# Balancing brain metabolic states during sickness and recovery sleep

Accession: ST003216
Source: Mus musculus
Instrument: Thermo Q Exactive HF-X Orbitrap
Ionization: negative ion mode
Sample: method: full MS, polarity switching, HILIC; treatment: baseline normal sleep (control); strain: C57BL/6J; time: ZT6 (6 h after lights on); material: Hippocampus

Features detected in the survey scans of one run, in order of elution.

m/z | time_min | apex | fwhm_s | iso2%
226.9959 | 6.55 | 4.6e6 | 7 | -
135.0295 | 6.55 | 2.8e6 | 7 | -
98.9666 | 6.55 | 1.4e6 | 5 | -
123.0213 | 6.55 | 6.2e5 | 24 | -
173.0563 | 6.57 | 6.8e5 | 14 | -
372.9698 | 6.59 | 1.0e6 | 74 | -
208.9341 | 6.59 | 9.3e5 | 7 | -
226.0119 | 6.59 | 4.1e5 | 7 | -
208.9853 | 6.63 | 2.4e6 | 8 | -
196.0644 | 6.65 | 1.2e6 | 8 | -
222.0978 | 6.65 | 6.0e5 | 14 | -
157.1230 | 6.66 | 4.6e6 | 35 | -
76.9698 | 6.66 | 8.7e5 | 12 | -
129.0917 | 6.68 | 2.5e6 | 18 | -
174.9562 | 6.68 | 1.2e6 | 19 | -
258.0743 | 6.68 | 5.4e5 | 12 | -
102.0557 | 6.70 | 7.1e5 | 24 | -
489.2379 | 6.72 | 3.1e5 | 11 | -
147.0295 | 6.74 | 2.4e6 | 15 | -
196.0644 | 6.74 | 1.9e6 | 6 | -
174.0403 | 6.74 | 1.8e6 | 48 | -
226.0119 | 6.74 | 7.3e5 | 9 | -
208.9853 | 6.76 | 4.8e6 | 8 | -
165.0189 | 6.76 | 1.1e6 | 41 | -
187.0971 | 6.78 | 7.0e5 | 11 | -
210.9311 | 6.81 | 8.2e5 | 14 | -
316.9800 | 6.81 | 4.4e5 | 10 | -
208.9854 | 6.83 | 4.7e6 | 5 | -
203.0822 | 6.83 | 2.7e6 | 9 | 4
147.0295 | 6.83 | 2.4e6 | 6 | -
142.9982 | 6.83 | 1.1e6 | 21 | -
181.0284 | 6.83 | 6.9e5 | 5 | -
94.9899 | 6.83 | 3.2e5 | 5 | -
76.9699 | 6.85 | 9.3e5 | 23 | -
92.9278 | 6.85 | 8.1e5 | 12 | -
239.0031 | 6.85 | 6.5e5 | 10 | -
242.0777 | 6.87 | 2.0e6 | 10 | -
174.9562 | 6.87 | 1.5e6 | 11 | -
278.0543 | 6.87 | 1.4e6 | 10 | 34
95.9800 | 6.87 | 9.6e5 | 18 | -
247.0600 | 6.87 | 3.3e5 | 25 | -
248.0537 | 6.89 | 1.8e6 | 25 | -
117.0190 | 6.89 | 8.8e5 | 202 | -
96.9770 | 6.89 | 8.2e5 | 8 | -
132.8675 | 6.89 | 4.0e5 | 28 | -
147.0295 | 6.91 | 2.8e6 | 6 | -
196.0644 | 6.91 | 2.5e6 | 17 | -
129.0917 | 6.91 | 2.3e6 | 5 | -
210.9312 | 6.91 | 1.3e6 | 12 | -
226.0119 | 6.91 | 1.0e6 | 17 | -
92.9278 | 6.91 | 1.0e6 | 10 | -
189.0036 | 6.91 | 8.4e5 | 23 | -
212.0229 | 6.91 | 5.5e5 | 8 | -
178.0539 | 6.91 | 4.9e5 | 26 | -
286.9113 | 6.91 | 4.0e5 | 21 | -
96.9714 | 6.91 | 3.4e5 | 11 | -
246.0566 | 6.93 | 4.8e6 | 25 | -
181.0284 | 6.93 | 2.4e6 | 8 | 4
256.0588 | 6.93 | 1.6e6 | 12 | 32
142.9982 | 6.93 | 1.4e6 | 6 | -
189.0400 | 6.93 | 7.2e5 | 9 | -
258.9204 | 6.93 | 7.0e5 | 29 | -
198.9538 | 6.93 | 3.7e5 | 74 | -
199.8045 | 6.95 | 3.9e6 | 9 | -
208.9341 | 6.95 | 3.4e6 | 17 | -
107.0360 | 6.95 | 1.9e6 | 5 | -
106.0408 | 6.95 | 1.6e6 | 5 | -
132.0563 | 6.95 | 1.2e6 | 5 | -
109.0404 | 6.95 | 9.2e5 | 5 | -
121.0516 | 6.95 | 8.9e5 | 5 | -
148.0513 | 6.95 | 5.6e5 | 5 | -
134.0356 | 6.95 | 5.1e5 | 5 | -
72.9429 | 6.95 | 3.9e5 | 11 | -
136.0512 | 6.95 | 3.7e5 | 5 | -
120.0564 | 6.95 | 3.1e5 | 5 | -
209.9337 | 6.95 | 3.1e5 | 20 | -
243.0617 | 6.96 | 2.5e6 | 9 | -
174.9562 | 6.96 | 1.6e6 | 12 | -
84.0089 | 6.96 | 1.3e6 | 8 | -
294.9927 | 6.96 | 1.2e6 | 24 | -
134.8943 | 6.96 | 1.1e6 | 20 | -
92.9278 | 6.96 | 1.1e6 | 7 | -
145.0138 | 6.96 | 1.1e6 | 23 | -
330.9181 | 6.96 | 8.7e5 | 16 | 45
94.9249 | 6.96 | 7.7e5 | 18 | -
312.9076 | 6.96 | 6.9e5 | 24 | 54
112.9877 | 6.96 | 6.7e5 | 19 | -
232.9241 | 6.96 | 3.7e5 | 23 | -
211.0390 | 6.96 | 3.6e5 | 9 | -
136.8913 | 6.96 | 3.3e5 | 23 | -
111.0085 | 6.98 | 1.5e6 | 17 | -
209.0298 | 6.98 | 9.4e5 | 32 | -
215.0323 | 6.98 | 8.6e5 | 17 | -
130.9569 | 6.98 | 4.8e5 | 18 | -
70.9459 | 6.98 | 4.7e5 | 10 | -
97.9729 | 6.98 | 4.5e5 | 17 | -
228.0089 | 6.98 | 3.9e5 | 20 | -
153.0302 | 6.98 | 3.3e5 | 9 | -
99.0085 | 7.00 | 8.8e5 | 26 | -
317.0982 | 7.02 | 4.3e6 | 10 | -
147.0295 | 7.02 | 2.9e6 | 7 | -
145.0139 | 7.02 | 1.4e6 | 11 | -
156.9457 | 7.04 | 4.4e5 | 42 | -
99.0085 | 7.06 | 6.8e5 | 14 | -
121.0292 | 7.08 | 4.2e6 | 9 | -
138.0193 | 7.08 | 3.7e6 | 18 | -
158.0455 | 7.08 | 6.7e5 | 9 | -
242.0795 | 7.08 | 4.1e5 | 10 | -
166.9933 | 7.10 | 1.4e6 | 77 | -
252.0654 | 7.10 | 1.0e6 | 12 | -
93.0343 | 7.12 | 4.4e6 | 30 | -
101.0605 | 7.12 | 4.3e6 | 19 | -
143.1074 | 7.12 | 3.5e6 | 9 | -
111.0085 | 7.12 | 1.4e6 | 11 | -
117.0747 | 7.12 | 4.1e5 | 10 | -
336.8976 | 7.12 | 3.5e5 | 69 | -
85.0293 | 7.13 | 1.7e6 | 11 | -
96.9771 | 7.13 | 7.3e5 | 30 | -
84.0089 | 7.15 | 1.3e6 | 7 | -
95.9799 | 7.15 | 9.8e5 | 7 | -
112.0513 | 7.17 | 1.1e6 | 48 | -
173.0087 | 7.17 | 1.1e6 | 24 | -
123.9017 | 7.17 | 3.3e5 | 67 | -
87.0085 | 7.19 | 1.9e6 | 29 | -
101.0241 | 7.19 | 9.2e5 | 74 | -
333.0949 | 7.19 | 3.5e5 | 10 | -
135.0296 | 7.21 | 2.4e6 | 5 | -
133.0867 | 7.21 | 2.3e6 | 29 | -
85.0293 | 7.21 | 1.8e6 | 11 | -
73.0293 | 7.23 | 4.0e6 | 11 | -
129.0917 | 7.23 | 2.7e6 | 30 | -
151.0608 | 7.23 | 1.8e6 | 11 | -
95.9799 | 7.23 | 1.1e6 | 19 | -
152.9955 | 7.23 | 8.3e5 | 9 | -
93.0011 | 7.23 | 7.8e5 | 11 | -
78.9588 | 7.23 | 5.7e5 | 9 | -
287.0514 | 7.25 | 1.7e6 | 9 | -
172.9575 | 7.25 | 1.1e6 | 24 | -
76.9699 | 7.25 | 8.7e5 | 8 | -
120.0695 | 7.25 | 5.5e5 | 3 | -
171.1386 | 7.27 | 1.8e6 | 32 | -
209.0298 | 7.27 | 1.3e6 | 14 | -
111.0197 | 7.27 | 1.1e6 | 9 | -
156.9456 | 7.27 | 4.7e5 | 7 | -
157.1230 | 7.30 | 4.6e6 | 73 | -
121.0291 | 7.30 | 4.2e6 | 8 | -
138.0193 | 7.30 | 3.7e6 | 42 | -
239.0030 | 7.30 | 3.8e5 | 10 | -
185.0120 | 7.30 | 3.0e5 | 9 | -
147.0295 | 7.32 | 3.6e6 | 16 | -
87.0449 | 7.32 | 3.4e6 | 33 | -
84.0089 | 7.32 | 1.5e6 | 11 | -
76.9698 | 7.32 | 8.8e5 | 7 | -
316.9800 | 7.32 | 4.7e5 | 10 | -
327.0561 | 7.32 | 3.9e5 | 9 | -
120.0695 | 7.34 | 3.5e6 | 7 | -
139.9842 | 7.34 | 2.6e6 | 10 | 9
156.9456 | 7.34 | 4.5e5 | 5 | -
174.9562 | 7.36 | 1.9e6 | 18 | -
111.0084 | 7.36 | 1.6e6 | 8 | -
107.0361 | 7.40 | 9.1e5 | 5 | -
94.9902 | 7.40 | 6.0e5 | 3 | -
132.0564 | 7.40 | 4.5e5 | 6 | -
121.0292 | 7.42 | 4.3e6 | 29 | -
73.0293 | 7.42 | 3.8e6 | 55 | -
96.9694 | 7.42 | 2.6e6 | 17 | -
156.9457 | 7.42 | 5.6e5 | 5 | -
93.0343 | 7.43 | 4.4e6 | 11 | -
211.0009 | 7.43 | 3.5e6 | 9 | -
165.0402 | 7.43 | 2.8e6 | 15 | -
101.0241 | 7.43 | 1.0e6 | 10 | -
76.9699 | 7.43 | 8.1e5 | 5 | -
174.0403 | 7.45 | 1.3e6 | 41 | -
156.9457 | 7.49 | 5.5e5 | 7 | -
172.9574 | 7.51 | 1.2e6 | 5 | -
194.9053 | 7.51 | 3.3e5 | 34 | -
143.1074 | 7.53 | 3.5e6 | 24 | -
96.9771 | 7.53 | 7.0e5 | 8 | -
197.0215 | 7.55 | 1.2e6 | 9 | -
167.0206 | 7.57 | 2.7e6 | 10 | -
78.9589 | 7.57 | 5.6e5 | 16 | -
112.0513 | 7.59 | 1.2e6 | 14 | -
185.0120 | 7.59 | 1.0e6 | 9 | -
282.0837 | 7.60 | 2.7e6 | 9 | -
180.0661 | 7.60 | 1.2e6 | 3 | -
173.0086 | 7.60 | 1.0e6 | 6 | -
190.0933 | 7.60 | 4.2e5 | 3 | -
182.0727 | 7.62 | 1.0e6 | 3 | -
99.0085 | 7.62 | 7.6e5 | 24 | -
361.0064 | 7.62 | 4.9e5 | 12 | -
111.0084 | 7.64 | 1.9e6 | 16 | -
85.0293 | 7.64 | 1.6e6 | 18 | -
179.0557 | 7.64 | 6.2e5 | 26 | -
89.0242 | 7.66 | 3.3e6 | 60 | -
101.0241 | 7.66 | 1.9e6 | 14 | -
181.0695 | 7.66 | 1.1e6 | 4 | -
145.0138 | 7.66 | 9.2e5 | 10 | -
78.9589 | 7.66 | 6.4e5 | 6 | -
127.0510 | 7.66 | 4.7e5 | 3 | -
307.0663 | 7.66 | 3.2e5 | 9 | -
93.0343 | 7.68 | 4.4e6 | 14 | -
96.9694 | 7.68 | 2.3e6 | 29 | -
115.0397 | 7.68 | 9.8e5 | 94 | -
222.0978 | 7.70 | 2.9e6 | 11 | -
142.9982 | 7.70 | 9.8e5 | 17 | -
160.0975 | 7.70 | 4.5e5 | 10 | -
437.0693 | 7.70 | 4.1e5 | 9 | -
343.1778 | 7.70 | 4.0e5 | 9 | -
173.0087 | 7.72 | 1.3e6 | 7 | -
341.1710 | 7.72 | 1.0e6 | 8 | -
351.1982 | 7.72 | 7.7e5 | 8 | -
78.9588 | 7.72 | 6.4e5 | 24 | -
254.0148 | 7.72 | 5.5e5 | 42 | -
106.0408 | 7.72 | 5.3e5 | 6 | -
152.9955 | 7.72 | 3.3e5 | 10 | -
166.9933 | 7.74 | 1.1e6 | 11 | -
159.0771 | 7.74 | 1.1e6 | 9 | -
189.0901 | 7.74 | 5.9e5 | 10 | -
391.1537 | 7.75 | 9.4e5 | 11 | 26
171.1386 | 7.77 | 1.5e6 | 10 | -
401.1807 | 7.77 | 6.2e5 | 11 | -
393.1604 | 7.77 | 3.7e5 | 12 | -
145.0138 | 7.79 | 9.3e5 | 9 | -
165.0402 | 7.81 | 1.9e6 | 18 | -
173.0087 | 7.81 | 1.2e6 | 10 | -
93.0011 | 7.81 | 8.6e5 | 143 | -
166.9932 | 7.85 | 1.1e6 | 9 | -
76.9698 | 7.85 | 9.7e5 | 27 | -
151.0396 | 7.85 | 7.9e5 | 292 | -
195.0505 | 7.87 | 2.6e6 | 11 | -
172.9574 | 7.87 | 8.3e5 | 25 | -
129.0917 | 7.89 | 2.6e6 | 35 | -
85.0293 | 7.89 | 1.7e6 | 34 | -
156.9457 | 7.89 | 8.5e5 | 21 | -
121.0291 | 7.90 | 4.0e6 | 9 | -
157.0363 | 7.90 | 1.1e6 | 9 | -
173.0087 | 7.94 | 1.1e6 | 10 | -
142.9982 | 7.94 | 8.3e5 | 21 | -
181.0713 | 7.98 | 4.7e6 | 9 | -
93.0343 | 7.98 | 4.3e6 | 34 | -
209.0298 | 7.98 | 2.5e6 | 42 | -
84.0089 | 7.98 | 1.5e6 | 20 | -
145.0138 | 7.98 | 9.5e5 | 16 | -
138.0193 | 8.00 | 3.7e6 | 12 | -
383.0459 | 8.00 | 1.5e6 | 36 | -
101.0241 | 8.00 | 1.2e6 | 5 | -
401.0563 | 8.00 | 1.1e6 | 27 | -
173.0927 | 8.00 | 1.1e6 | 10 | -
156.9457 | 8.02 | 8.6e5 | 8 | -
76.9698 | 8.02 | 8.3e5 | 38 | -
121.0292 | 8.04 | 4.2e6 | 16 | -
101.0241 | 8.06 | 1.1e6 | 8 | -
348.0863 | 8.06 | 3.9e5 | 10 | -
156.9457 | 8.07 | 9.2e5 | 7 | -
500.1249 | 8.07 | 8.8e5 | 11 | -
617.2040 | 8.07 | 6.9e5 | 8 | -
320.0914 | 8.07 | 5.5e5 | 10 | -
143.1074 | 8.09 | 3.3e6 | 12 | -
165.0401 | 8.09 | 3.2e6 | 21 | -
116.9282 | 8.09 | 1.7e6 | 5 | -
112.9876 | 8.09 | 7.8e5 | 30 | -
194.9054 | 8.09 | 6.0e5 | 6 | -
170.0455 | 8.09 | 4.4e5 | 10 | -
519.1855 | 8.09 | 3.9e5 | 12 | -
518.1353 | 8.09 | 3.4e5 | 11 | -
123.9461 | 8.09 | 3.1e5 | 7 | -
290.0876 | 8.11 | 1.4e6 | 9 | -
101.0241 | 8.15 | 1.3e6 | 32 | -
94.9900 | 8.15 | 4.4e5 | 18 | -
333.0490 | 8.15 | 4.2e5 | 10 | -
209.0298 | 8.17 | 2.5e6 | 10 | -
96.9693 | 8.17 | 2.0e6 | 5 | -
173.0088 | 8.17 | 1.0e6 | 16 | -
95.9799 | 8.17 | 9.9e5 | 54 | -
347.1022 | 8.17 | 3.3e5 | 21 | -
174.9563 | 8.19 | 3.4e6 | 24 | -
156.9457 | 8.19 | 1.0e6 | 5 | -
115.0033 | 8.19 | 7.3e5 | 6 | -
145.0139 | 8.21 | 1.0e6 | 18 | -
190.0353 | 8.21 | 9.6e5 | 45 | -
111.0085 | 8.22 | 2.8e6 | 35 | -
96.9694 | 8.22 | 1.9e6 | 3 | -
226.9959 | 8.22 | 1.0e6 | 5 | -
112.9877 | 8.22 | 9.9e5 | 19 | -
107.0360 | 8.22 | 7.1e5 | 9 | -
105.9356 | 8.22 | 3.6e5 | 71 | -
87.0449 | 8.26 | 3.5e6 | 4 | -
177.0284 | 8.26 | 3.1e6 | 4 | -
129.0917 | 8.26 | 2.6e6 | 36 | -
71.0136 | 8.26 | 8.6e5 | 17 | -
234.9229 | 8.26 | 5.9e5 | 39 | -
356.9750 | 8.26 | 4.4e5 | 11 | -
102.0194 | 8.26 | 3.5e5 | 39 | -
138.0193 | 8.28 | 3.8e6 | 9 | -
165.0402 | 8.28 | 2.7e6 | 18 | -
96.9693 | 8.28 | 2.1e6 | 9 | -
171.1387 | 8.28 | 1.8e6 | 18 | -
156.9457 | 8.28 | 1.3e6 | 10 | -
99.0085 | 8.28 | 1.2e6 | 49 | -
365.0352 | 8.28 | 1.0e6 | 12 | -
278.9978 | 8.28 | 4.9e5 | 12 | -
83.0137 | 8.28 | 4.3e5 | 78 | -
175.0191 | 8.30 | 2.6e6 | 8 | -
372.0300 | 8.30 | 5.3e5 | 8 | -
115.0761 | 8.32 | 5.0e6 | 4 | -
101.0605 | 8.32 | 4.4e6 | 57 | -
174.9566 | 8.32 | 3.7e6 | 11 | -
143.1073 | 8.32 | 3.4e6 | 9 | -
175.0428 | 8.32 | 2.7e6 | 6 | -
373.0380 | 8.32 | 2.4e6 | 8 | 65
89.0242 | 8.32 | 2.3e6 | 4 | -
84.0089 | 8.32 | 1.7e6 | 30 | -
348.9322 | 8.32 | 1.2e6 | 8 | -
393.0473 | 8.32 | 1.0e6 | 11 | -
350.9301 | 8.32 | 9.2e5 | 10 | -
386.1118 | 8.32 | 7.8e5 | 9 | -
423.0943 | 8.32 | 7.0e5 | 10 | -
172.9005 | 8.32 | 6.6e5 | 16 | -
113.0241 | 8.32 | 6.2e5 | 8 | -
389.0119 | 8.32 | 4.5e5 | 9 | -
392.0512 | 8.32 | 3.4e5 | 10 | -
288.1195 | 8.32 | 3.1e5 | 8 | -
87.0449 | 8.34 | 3.7e6 | 11 | -
175.0297 | 8.34 | 3.6e6 | 9 | -
73.0292 | 8.34 | 2.9e6 | 7 | -
175.0046 | 8.34 | 2.7e6 | 3 | -
253.0016 | 8.34 | 1.6e6 | 9 | -
350.0483 | 8.34 | 1.4e6 | 11 | -
572.0792 | 8.34 | 9.6e5 | 7 | -
234.9909 | 8.34 | 5.6e5 | 10 | -
135.0448 | 8.34 | 3.9e5 | 101 | -
362.1020 | 8.34 | 3.8e5 | 20 | -
358.9738 | 8.34 | 3.8e5 | 9 | -
135.0295 | 8.36 | 2.4e6 | 10 | -
421.0786 | 8.36 | 1.9e6 | 10 | -
403.9675 | 8.36 | 1.0e6 | 7 | -
437.0188 | 8.36 | 8.0e5 | 8 | -
263.0700 | 8.36 | 5.2e5 | 9 | -
391.0316 | 8.36 | 3.5e5 | 11 | -
358.0456 | 8.37 | 3.3e6 | 13 | 53
335.0945 | 8.37 | 1.4e6 | 8 | -
126.0028 | 8.37 | 1.2e6 | 6 | -
322.0206 | 8.37 | 7.7e5 | 7 | -
386.0649 | 8.37 | 7.2e5 | 15 | -
420.0823 | 8.37 | 5.9e5 | 10 | -
201.0207 | 8.37 | 5.1e5 | 13 | -
321.0128 | 8.37 | 4.6e5 | 6 | -
127.0033 | 8.37 | 4.5e5 | 11 | -
257.0062 | 8.37 | 4.4e5 | 12 | -
299.9706 | 8.37 | 3.8e5 | 4 | -
175.7006 | 8.37 | 3.6e5 | 12 | -
166.0507 | 8.37 | 3.2e5 | 40 | -
89.0242 | 8.39 | 1.8e6 | 8 | -
271.0034 | 8.39 | 1.7e6 | 6 | -
113.0241 | 8.39 | 7.7e5 | 10 | -
174.3517 | 8.39 | 4.2e5 | 11 | -
123.0611 | 8.41 | 1.4e6 | 9 | -
175.0181 | 8.41 | 1.4e6 | 16 | -
171.0059 | 8.41 | 1.1e6 | 7 | -
175.0323 | 8.41 | 9.0e5 | 10 | -
299.0529 | 8.41 | 8.9e5 | 9 | -
124.0177 | 8.41 | 6.5e5 | 6 | -
207.0140 | 8.41 | 3.5e5 | 10 | -
79.9571 | 8.43 | 2.5e6 | 4 | -
149.0227 | 8.43 | 4.1e5 | 8 | -
101.0605 | 8.45 | 4.2e6 | 8 | -
124.0177 | 8.45 | 2.3e6 | 4 | -
112.0513 | 8.45 | 1.5e6 | 45 | -
403.5547 | 8.45 | 3.5e5 | 10 | -
87.0449 | 8.47 | 3.5e6 | 9 | -
123.9954 | 8.47 | 3.4e6 | 6 | -
124.0037 | 8.47 | 2.3e6 | 4 | -
124.0017 | 8.47 | 1.6e6 | 9 | -
78.9588 | 8.47 | 8.8e5 | 25 | -
254.6972 | 8.47 | 3.5e5 | 12 | -
157.1229 | 8.49 | 4.1e6 | 9 | -
123.9960 | 8.49 | 4.0e6 | 4 | -
123.9977 | 8.49 | 1.2e6 | 8 | -
121.0292 | 8.50 | 4.2e6 | 17 | -
124.0109 | 8.50 | 1.7e6 | 16 | -
127.0058 | 8.50 | 9.1e5 | 4 | -
626.0609 | 8.50 | 3.5e5 | 12 | -
250.0209 | 8.54 | 7.2e5 | 11 | -
374.0356 | 8.54 | 4.5e5 | 9 | -
128.0069 | 8.54 | 3.4e5 | 12 | -
499.0505 | 8.56 | 4.7e6 | 11 | 18
101.0605 | 8.56 | 4.2e6 | 13 | -
111.9469 | 8.56 | 2.7e6 | 11 | -
78.9588 | 8.56 | 2.4e6 | 6 | 18
624.0652 | 8.56 | 1.7e6 | 12 | -
749.0800 | 8.56 | 1.2e6 | 11 | -
81.9529 | 8.56 | 7.8e5 | 11 | -
874.0951 | 8.56 | 6.9e5 | 12 | -
123.6058 | 8.56 | 6.5e5 | 12 | -
124.4101 | 8.56 | 6.4e5 | 12 | -
157.1229 | 8.58 | 4.1e6 | 4 | -
125.0040 | 8.58 | 3.3e6 | 11 | -
506.1236 | 8.58 | 1.8e6 | 9 | -
106.9805 | 8.58 | 1.0e6 | 9 | -
631.1386 | 8.58 | 9.8e5 | 8 | -
